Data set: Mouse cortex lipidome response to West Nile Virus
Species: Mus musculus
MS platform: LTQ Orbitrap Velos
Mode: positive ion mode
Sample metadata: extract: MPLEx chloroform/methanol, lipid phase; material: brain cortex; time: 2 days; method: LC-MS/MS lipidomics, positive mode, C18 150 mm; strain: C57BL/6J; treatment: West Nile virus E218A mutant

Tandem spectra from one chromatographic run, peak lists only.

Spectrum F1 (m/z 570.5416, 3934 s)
s (>30%): 461.5486,533.6027,534.6730,554.5891
m (10-30%): 252.0765,318.3033,349.2783,374.2360,445.4743,460.4970,463.6740,486.5953,498.4712,527.3774,528.3071,552.6288,553.4833,561.2991

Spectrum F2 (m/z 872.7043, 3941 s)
s (>30%): 184.0118,598.5959,599.6001,855.0950
m (10-30%): 274.8943,311.2455,312.3132,321.2520,522.1182,586.6697,597.5627,600.5519,608.4818,732.5974,778.6244,815.6934,854.2615
w (<10%): 663.3583

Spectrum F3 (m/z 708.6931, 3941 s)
s (>30%): 495.2635,551.3268,607.3887
m (10-30%): 663.4510
w (<10%): 184.0724,439.2031

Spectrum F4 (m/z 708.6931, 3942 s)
s (>30%): 664.6051
m (10-30%): 582.5216,653.6260,663.4133,691.6376,693.4526
w (<10%): 184.0566,313.3556,396.6869,423.4384,521.3834,579.6136,609.3718,627.7003,652.0966,665.3696,667.1707,690.6287

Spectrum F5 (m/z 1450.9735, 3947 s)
s (>30%): 575.4814,577.5900,601.6133,603.5663,849.8866,850.6210,852.5125,875.6063,876.6589,877.5950,1433.1541
m (10-30%): 576.7306,578.6779,801.1848,825.1578,851.5525,872.5658,1434.1548

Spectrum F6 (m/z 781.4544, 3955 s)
s (>30%): 389.4352,407.4527,764.5479
m (10-30%): 340.0856
w (<10%): 277.2831,392.3829,393.4434,408.3273,762.7804,763.8132

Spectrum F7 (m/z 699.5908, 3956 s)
s (>30%): 357.2909,429.3125,681.6189
m (10-30%): 375.3349
w (<10%): 269.3207,383.3678,430.2998,682.6047

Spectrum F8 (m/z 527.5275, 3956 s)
s (>30%): 509.5743
m (10-30%): 445.3854,467.2808,484.5896,485.4740
w (<10%): 215.2616,247.0581,317.1428,385.2187,451.5209,455.3575,471.4016,523.4662

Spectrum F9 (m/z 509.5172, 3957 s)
s (>30%): 455.4720
m (10-30%): 435.4461,454.4975
w (<10%): 417.4699,434.5238,437.5251,453.3326,456.1071

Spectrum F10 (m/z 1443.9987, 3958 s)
s (>30%): 717.5788,732.6463,822.4766,845.6057,876.7867,895.7921,1066.3481,1408.1399,1426.9823
m (10-30%): 521.8689,739.3087,818.9327,823.4766,1426.3114

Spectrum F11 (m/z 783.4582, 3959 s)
s (>30%): 389.4699,407.4456,408.4427,409.4551,766.3435
m (10-30%): 340.1299,341.0405,342.1043,391.4720
w (<10%): 184.1197,235.2544,306.2996,600.5520,603.6865,724.6666,764.9221

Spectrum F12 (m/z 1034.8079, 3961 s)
s (>30%): 627.5861
w (<10%): 310.3774,341.3220,408.3262,606.6853,628.5369,948.1467,955.9491,997.4045,1015.8453,1017.0597,1018.2443

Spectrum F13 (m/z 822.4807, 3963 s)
s (>30%): 388.3369,407.4180,567.2338,677.8523,724.8734,778.3470,779.7048,785.7244,804.9347
m (10-30%): 292.2278,496.5278,795.1122

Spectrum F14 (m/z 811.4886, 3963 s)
s (>30%): 184.0211,631.7724,649.6696,713.6271,752.6715,768.7419
m (10-30%): 630.7034,633.7000,648.8125,751.7283,767.7125,793.9563
w (<10%): 185.0538,384.3600,627.6181,628.7266,793.0598,794.6737

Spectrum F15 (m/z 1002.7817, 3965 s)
s (>30%): 365.4229,480.6767,519.6277,715.5967,748.7670,791.2230,828.8169,870.6835,931.6100,941.7355,947.2098,957.0566,958.9833,959.7097,975.4148,986.0825
m (10-30%): 395.4214,433.3518

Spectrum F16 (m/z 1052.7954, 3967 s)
s (>30%): 766.7499,869.8436,993.9534
m (10-30%): 526.4508,992.8550,1034.7465
w (<10%): 398.4215,417.2389,418.3342,428.4314,748.6046,791.8595,891.1018,962.8708,969.7781,1007.2070,1008.7532,1035.5562

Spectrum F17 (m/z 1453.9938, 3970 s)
s (>30%): 603.7427,803.6542,851.5654,877.7653,879.8715
m (10-30%): 577.6332,704.5742,826.9873,850.5752,854.4763,878.5739,989.8483,999.2285,1115.6309,1355.2467,1400.4908,1409.9452,1435.4626

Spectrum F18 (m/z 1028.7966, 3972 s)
s (>30%): 967.8754,968.7635,1011.1605
m (10-30%): 264.9885,746.7340,764.7959,825.9919,827.0404,964.9667,974.0524,984.0892,992.2389,996.3632,998.6194,1010.3423
w (<10%): 401.2775,445.3833,852.9352

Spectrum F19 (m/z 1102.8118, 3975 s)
s (>30%): 792.7639,1043.7957,1046.9178,1084.9282
m (10-30%): 496.4368,542.5244,550.3190,568.4663,658.5419,684.7030,774.6232,817.3488,896.8058,919.9565,959.0181,1045.0321,1058.9807,1066.8069

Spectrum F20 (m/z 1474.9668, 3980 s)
s (>30%): 849.4855,851.5243,871.4773,877.5675,898.6594,899.6146,900.5862
m (10-30%): 575.5914,597.5731,603.6473,625.5546,850.5385,872.4760,873.5238,874.5924,875.5624,878.5801,897.6304

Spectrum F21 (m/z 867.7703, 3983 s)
s (>30%): 687.7916,705.8135
m (10-30%): 687.0219
w (<10%): 251.2241,392.1116,440.5305,629.4681,688.7307,689.7933,711.8613,744.5448,803.9796,825.0955,832.0973,832.9447,849.3296,850.0527,851.6693

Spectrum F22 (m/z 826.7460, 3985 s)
s (>30%): 517.4462,645.5205,658.6921,696.2567,754.5681,808.6736
m (10-30%): 375.2532,465.4399,543.3982,612.4429,620.7584,649.7611,729.6287,772.7867,780.8430,784.6052,809.4983,817.5240

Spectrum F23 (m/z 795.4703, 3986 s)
s (>30%): 197.0800,264.2677
m (10-30%): 265.2705
w (<10%): 95.0851,109.1018,147.1149,149.1332,184.0726,243.2400,270.0253,404.8343,526.0580,578.9210,639.4005,644.8645,654.1409,654.5320,742.9026

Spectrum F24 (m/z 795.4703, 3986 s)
s (>30%): 197.1249,264.2563,614.8542,615.7054,633.7024
m (10-30%): 599.7957,617.6527,632.8558,652.5941,653.6770,654.7623,679.7159,697.6516,705.5858,711.6155,765.0615,777.6699,778.4436

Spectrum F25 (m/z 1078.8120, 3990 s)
s (>30%): 551.7300,774.7041,786.8818,1060.9506
m (10-30%): 452.3477,473.4949,652.7319,749.4708,766.5514,794.7667,810.5721
w (<10%): 376.6982

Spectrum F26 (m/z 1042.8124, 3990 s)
s (>30%): 560.5751,658.5513
m (10-30%): 310.3096
w (<10%): 91.0540,93.0697,294.3143,385.2725,392.2915,542.5641,578.5851,640.5405

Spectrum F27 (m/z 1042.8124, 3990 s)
s (>30%): 658.5380,1025.0564
m (10-30%): 635.6093
w (<10%): 385.3002,432.3717,560.6479,578.7089,599.6208,659.4401,879.9169,1008.5548,1024.2625

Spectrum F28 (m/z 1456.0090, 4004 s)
s (>30%): 849.9236,851.5782,852.6154,878.5978,879.6792,880.7378
m (10-30%): 576.5099,577.6246,603.6721,604.5915,605.6127,850.6187,853.4877,875.8147,876.8727,877.6160,1235.0834,1410.1371

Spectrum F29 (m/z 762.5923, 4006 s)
s (>30%): 183.9907
w (<10%): 185.0313,186.0437,621.5341,744.6331

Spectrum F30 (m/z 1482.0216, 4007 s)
s (>30%): 603.7266,604.7117,875.7157,876.6171,877.6052,878.6746,879.6388,880.6637
m (10-30%): 601.5391,602.7073,605.7303,859.5939,881.7118,1464.3324
w (<10%): 857.6688,905.8042,1463.3475,1474.6614

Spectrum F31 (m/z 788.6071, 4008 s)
s (>30%): 184.0471,770.8954
m (10-30%): 505.3667,522.6304,536.4818,550.4998,651.7050,716.6458,775.1295
w (<10%): 201.1205,268.0332,392.3800,509.3681,545.2440,565.6603,574.6771,690.6448,744.5364

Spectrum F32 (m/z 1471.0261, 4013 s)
s (>30%): 819.9741,853.6008,871.7706,872.5299,873.6333,874.4382,878.1848,895.6359,904.5472,921.6199,1471.0065
m (10-30%): 599.8080,823.5427,837.9052,854.6135,923.5217,1343.8973,1435.2042

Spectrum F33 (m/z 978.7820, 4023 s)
s (>30%): 532.7543,539.4877,651.7427,687.5569,696.6879,735.8409,789.9235,795.9424,864.6609,881.8650,917.9751,929.6432,942.0820,949.1288,952.1937,960.0051,960.8297,963.1805

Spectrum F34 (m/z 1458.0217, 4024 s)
s (>30%): 597.5529,605.6192,606.6450,788.8708,815.6472,831.8125,851.6719,852.7085,879.6469,881.8484,897.4384,909.7233,1125.0752,1155.3975,1176.9513,1259.5958,1397.3383,1426.5885

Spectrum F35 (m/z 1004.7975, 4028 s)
s (>30%): 490.6985,537.2986,560.5767,734.7594,741.6172,766.7040,862.0674,880.6416,944.0928,944.9257,949.1560,963.5206,969.7939,973.9919,977.1111,985.9075,987.0228,989.1317

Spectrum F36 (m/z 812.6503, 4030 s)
s (>30%): 631.6724,632.7726,650.7415,725.4126,794.7769,795.6860
m (10-30%): 543.0350,602.2634,605.5537,627.5350,649.7124,713.8865,714.6274,753.6777,759.0475,769.7628,786.5249,796.5918

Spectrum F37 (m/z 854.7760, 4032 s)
s (>30%): 795.8604,836.9827
m (10-30%): 278.9176,836.0593
w (<10%): 280.0090,385.4326,517.1845,781.9163,821.9830,824.0649

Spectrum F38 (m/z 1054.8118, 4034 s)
s (>30%): 768.7516,995.8750
m (10-30%): 526.3787,871.8513,994.8920,1036.1434,1037.1151
w (<10%): 544.4971,553.1566,559.4706,585.5940,627.3397,897.7048,908.9113,931.8418,934.8979,992.9675,1010.9866

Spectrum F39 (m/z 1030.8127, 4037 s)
s (>30%): 410.4393,764.8074,969.7181,971.0214,974.8799,1001.0875,1012.1115
m (10-30%): 264.2302,743.7448,749.2479,762.5217,791.7039,841.0481,847.0999,985.9636,1012.8153,1014.1624,1014.9596

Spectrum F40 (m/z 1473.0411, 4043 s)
s (>30%): 601.6172,623.6573,624.6839,848.6353,849.6595,855.5315,871.5287,872.6165,873.5208,874.6471,876.6050,877.5386,879.5533,895.5693,897.6409,898.6663,899.7244
m (10-30%): 894.8401

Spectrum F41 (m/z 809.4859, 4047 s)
s (>30%): 628.8336,629.7343
m (10-30%): 345.4286,557.3589,647.2137,647.8505,683.6754,765.8102,791.9445
w (<10%): 179.1949,184.1649,529.6674,617.4660,631.7043,646.5784,651.8807,767.8170,786.7888

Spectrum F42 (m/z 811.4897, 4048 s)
s (>30%): 417.4149,418.4614,419.4622,435.4679,436.4679,437.4514,794.4862
m (10-30%): 184.0132,342.0328,713.5565,752.5853,793.8143
w (<10%): 340.0364,341.1213,630.6841,631.7364,751.6093,792.6289

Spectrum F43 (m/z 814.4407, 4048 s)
s (>30%): 184.0727,673.5133,814.4426
m (10-30%): 164.0080,651.5292
w (<10%): 120.9654,173.9124,188.1878,207.9967,213.8239,219.8079,242.8244,269.7279,379.0457,423.3832,454.1230,457.8560,671.4704

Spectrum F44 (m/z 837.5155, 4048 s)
s (>30%): 184.0724,773.5349
m (10-30%): 761.5079
w (<10%): 98.9840,144.1063,207.9967,208.1962,219.7457,243.9515,325.1762,373.2908,457.8904,515.0399,521.2578,647.5544,746.4763

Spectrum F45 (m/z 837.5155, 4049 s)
s (>30%): 653.5309,791.6187
m (10-30%): 761.6267,779.7075,821.0114
w (<10%): 184.0074,439.4736,480.0697,509.9673,523.6998,697.7118,740.7418,756.5948,794.6870,795.7375,810.7968,811.7527,821.8124

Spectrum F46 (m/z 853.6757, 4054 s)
s (>30%): 699.7747,793.7112,826.1740,835.4834,836.1974
m (10-30%): 363.1081,480.6983,715.9559,739.8423,837.0205,851.4454
w (<10%): 818.0580,849.6636

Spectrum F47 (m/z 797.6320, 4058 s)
s (>30%): 197.0497,198.1297,545.5735,765.9557,779.8448
m (10-30%): 165.1907,396.3599,539.4509,587.2436,600.7422,604.4148,612.6982,617.7415,646.5817,715.6412,741.7386,763.6949,766.8654

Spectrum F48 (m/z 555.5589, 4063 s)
s (>30%): 384.1979,499.3420,520.7269
m (10-30%): 163.0215,411.4803,447.8566
w (<10%): 135.0820,267.2180,537.5186

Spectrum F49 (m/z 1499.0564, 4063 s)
s (>30%): 274.9682,1297.5089
m (10-30%): 278.9389
w (<10%): 256.9597,275.9707,363.8212,425.0128,485.9050,600.4960,602.5275,705.5459,713.7410,915.1166,947.0735,1131.8624,1268.8480,1311.7594,1361.5936

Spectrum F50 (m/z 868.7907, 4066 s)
s (>30%): 284.2165,583.2312,586.6215,685.6896,726.7412,781.4563,809.5762,810.9846,822.7855,851.0743,852.0708
m (10-30%): 398.2772,492.3573,584.0123,612.6383,661.6764,785.8040,850.1151

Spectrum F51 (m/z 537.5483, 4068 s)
s (>30%): 537.5470
m (10-30%): 482.6513
w (<10%): 228.1817,258.2698,267.1248,293.2798,363.4221,379.3537,407.2725,447.7322,462.5546,463.4436,464.4148,465.5002,467.3179,481.1494,481.9824,501.6814

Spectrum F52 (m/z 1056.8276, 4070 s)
s (>30%): 792.7476,997.0114,997.9421,1021.0254,1039.1173,1040.0117
m (10-30%): 468.4539,504.5701,515.3699,657.5002,746.3311,769.7990,770.5880,794.7937,873.9009,967.2385,995.2100,1038.4335

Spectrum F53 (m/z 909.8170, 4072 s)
s (>30%): 375.1086,497.2713,627.1266,627.8820,630.2728,649.6584,657.4349,731.5593,752.4780,850.8782,863.1282,874.2662,890.9963,891.8942,893.9751,900.2161
m (10-30%): 348.1760,852.0583

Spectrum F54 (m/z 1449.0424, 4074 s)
s (>30%): 575.6306,824.6589,845.5243,849.5793,851.5510,852.4567,853.6458,854.4861,855.6399,871.5525,872.6311,873.5446,874.6543,899.4617,900.6299,1430.2893
m (10-30%): 577.5626,823.6290

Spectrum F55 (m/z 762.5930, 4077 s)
s (>30%): 183.9740
w (<10%): 184.9791,186.0914,577.5740,621.5600,744.7711

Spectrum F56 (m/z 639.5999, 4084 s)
s (>30%): 312.2724,583.2895,594.7066,621.7504,622.7285,623.6841
m (10-30%): 242.1865,283.3283,353.1567,400.4401,524.3531,568.4613,576.5762,578.5567,582.3154,609.4326,626.1414
w (<10%): 255.2589

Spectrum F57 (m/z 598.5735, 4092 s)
s (>30%): 598.5795
w (<10%): 132.0493,203.1750,261.2082,270.3054,521.7570,558.0566,580.5626,581.7625

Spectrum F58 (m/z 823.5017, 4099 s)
s (>30%): 763.6167,793.5494,806.0280,814.0752,815.8887
m (10-30%): 233.2240,495.5302,559.3486,567.7916,589.4297,643.6801,677.9384,716.3734,753.5688,777.5338,804.9454

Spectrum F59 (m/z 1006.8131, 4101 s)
s (>30%): 443.2762,768.7437,946.7861,961.1732,970.1168,987.9933,989.0216
m (10-30%): 415.4658,444.4396,478.5664,481.4559,496.5358,627.4862,749.5812,813.6862,951.7963,965.1022,990.0449

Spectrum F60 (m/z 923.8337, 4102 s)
s (>30%): 649.5848,836.0746,864.8146,905.8584
m (10-30%): 497.3515,619.6330,641.3699,650.6790,667.5645,713.6819,740.8773,838.7556,851.9342,864.2052,895.7177,904.9008,907.0129
w (<10%): 638.7516

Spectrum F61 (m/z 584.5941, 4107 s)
s (>30%): 558.7971,566.4886,567.4592
m (10-30%): 191.1247,339.1820,441.2311,446.4130,461.3660,473.5341,485.6701,486.8146,500.4890,515.4642,524.4611,525.5460,539.8743,570.2141,575.1985

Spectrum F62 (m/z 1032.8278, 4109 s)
s (>30%): 972.8171
m (10-30%): 504.4948,651.7626,652.5956,703.5426,768.6354,847.9720,849.7349,971.7365,974.0189,987.3038,999.8876,1014.3743,1015.1683
w (<10%): 624.6612,628.6794,750.8361,1020.6310

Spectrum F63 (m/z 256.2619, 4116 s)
s (>30%): 220.2246,238.1795,239.1495
m (10-30%): 113.1407,156.1038,180.1827,196.1061,198.1539,203.2388,211.1025,212.1945
w (<10%): 124.0035,130.1684,193.0638,199.1688,213.0175,221.2033,228.0937

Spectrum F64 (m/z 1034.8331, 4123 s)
s (>30%): 616.7350,634.6915,769.7292,1017.0930
m (10-30%): 239.2258,264.3141,383.3243,401.3846,409.0299,604.7332,615.9861,618.7473,768.7400,770.6921,998.7517,1016.0614,1018.4441
w (<10%): 627.6333

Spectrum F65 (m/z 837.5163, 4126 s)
s (>30%): 446.4562,464.4966
m (10-30%): 340.0134,445.4573,463.5148,821.5081
w (<10%): 341.0430,653.6608,761.6942,791.6461,820.4402

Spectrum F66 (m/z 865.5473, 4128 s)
s (>30%): 197.1016,259.0956,337.1911,424.4487,612.2478,626.8900,659.7614,671.4097,697.7909,714.7717,724.4615,793.1982,822.0040,829.0406,846.8846,847.6549

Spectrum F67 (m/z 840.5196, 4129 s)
s (>30%): 465.5709,655.7362,793.6503,823.0149
m (10-30%): 445.5230,463.9684,763.6178,823.6904
w (<10%): 169.9958,208.1549,252.1748,447.4618,466.7051,556.5885,633.8408,658.8848,780.4713,810.9138

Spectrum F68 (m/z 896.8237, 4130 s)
s (>30%): 207.9719,278.9201,475.3716,569.5374,592.1917,611.0389,641.6453,669.7143,711.7438,713.7299,808.7561,812.2778,824.7214,833.8195,837.9135,862.3214,878.1880,879.0222

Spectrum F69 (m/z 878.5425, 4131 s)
s (>30%): 597.6141,604.6420,735.6676,833.7687
m (10-30%): 193.0953,393.4269,483.4318,493.5786,616.4319,626.3586,755.2882,819.9646,822.0667,835.5767,841.7965,842.9606,859.8312,861.1821

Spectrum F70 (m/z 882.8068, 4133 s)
s (>30%): 795.6024,864.1592,864.9263
m (10-30%): 418.3694,457.2157,555.2058,560.4564,576.5825,697.8230,710.6205,775.8766,784.4901,794.7549,800.5630,813.0729,819.7954,836.8792
w (<10%): 865.9448

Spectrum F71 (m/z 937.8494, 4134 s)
s (>30%): 919.1071,920.0872,921.0776,928.9954
m (10-30%): 455.1938,563.5226,611.9611,617.5574,635.4271,654.8444,655.6483,685.2923,850.8000,852.8445,877.5184,878.4888,881.1830,901.5780

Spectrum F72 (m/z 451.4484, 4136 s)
s (>30%): 397.4485
w (<10%): 125.1431,233.2877,359.3777,361.4089,379.3378,398.4774

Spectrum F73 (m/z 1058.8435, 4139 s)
s (>30%): 614.7726,729.5717,730.5320
m (10-30%): 264.2846,265.2278,612.7629,613.8034,651.5552,802.6150,820.6764,973.8306,1040.7378
w (<10%): 435.1749,615.7299,631.6948,748.5110,794.3113,806.9189

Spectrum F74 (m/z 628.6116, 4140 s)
s (>30%): 546.5068,611.5354,612.4872
m (10-30%): 342.2545,545.5471
w (<10%): 169.9383,206.0812,207.0368,208.0628,341.2753,488.5876,544.5360,613.2783,619.9272
